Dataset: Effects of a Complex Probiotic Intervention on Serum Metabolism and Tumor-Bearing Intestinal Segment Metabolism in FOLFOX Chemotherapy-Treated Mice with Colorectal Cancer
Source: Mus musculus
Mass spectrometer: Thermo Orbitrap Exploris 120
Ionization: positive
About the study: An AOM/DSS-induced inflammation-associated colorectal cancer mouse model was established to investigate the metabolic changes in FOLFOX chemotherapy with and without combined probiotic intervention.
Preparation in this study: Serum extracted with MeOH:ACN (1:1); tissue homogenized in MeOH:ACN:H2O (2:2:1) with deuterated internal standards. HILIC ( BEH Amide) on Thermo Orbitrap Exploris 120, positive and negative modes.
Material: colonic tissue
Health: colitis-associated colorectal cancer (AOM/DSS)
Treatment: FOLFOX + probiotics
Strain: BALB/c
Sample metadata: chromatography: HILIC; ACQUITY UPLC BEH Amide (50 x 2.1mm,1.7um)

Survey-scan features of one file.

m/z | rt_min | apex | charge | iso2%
169.058 | 3.77 | 1.7e5 | - | -
214.059 | 3.77 | 1.6e5 | - | -
100.112 | 3.77 | 1.6e5 | - | -
145.133 | 3.77 | 1.6e5 | - | -
345.078 | 3.77 | 1.6e5 | - | -
158.092 | 3.77 | 1.5e5 | - | -
355.041 | 3.77 | 1.4e5 | - | -
149.057 | 3.77 | 1.3e5 | - | -
270.145 | 3.77 | 1.3e5 | - | -
258.046 | 3.77 | 1.2e5 | - | -
211.056 | 3.77 | 1.2e5 | - | -
269.160 | 3.77 | 1.1e5 | - | -
373.087 | 3.77 | 1.1e5 | - | -
574.061 | 3.77 | 1.1e5 | - | -
323.097 | 3.77 | 1.1e5 | - | -
268.010 | 3.77 | 1.1e5 | - | -
230.051 | 3.77 | 1.1e5 | - | -
114.077 | 3.77 | 1.0e5 | - | -
552.076 | 3.77 | 1.0e5 | - | -
255.145 | 3.77 | 1.0e5 | - | -
147.070 | 3.77 | 9.5e4 | - | -
193.144 | 3.77 | 9.3e4 | - | -
245.954 | 3.77 | 9.1e4 | - | -
219.134 | 3.77 | 8.7e4 | - | -
98.071 | 3.77 | 8.5e4 | - | -
333.964 | 3.77 | 8.1e4 | - | -
233.047 | 3.77 | 8.1e4 | - | -
283.015 | 3.77 | 7.8e4 | - | -
158.158 | 3.77 | 7.1e4 | - | -
411.038 | 3.77 | 7.0e4 | - | -
420.999 | 3.77 | 6.6e4 | - | -
371.240 | 3.77 | 6.3e4 | - | -
175.071 | 3.79 | 9.3e5 | - | -
243.109 | 3.79 | 6.5e5 | - | -
246.181 | 3.79 | 4.9e5 | - | -
284.160 | 3.79 | 3.3e5 | - | -
314.957 | 3.79 | 1.9e5 | - | -
235.994 | 3.79 | 1.9e5 | - | -
195.123 | 3.79 | 1.6e5 | - | -
157.061 | 3.79 | 1.3e5 | - | -
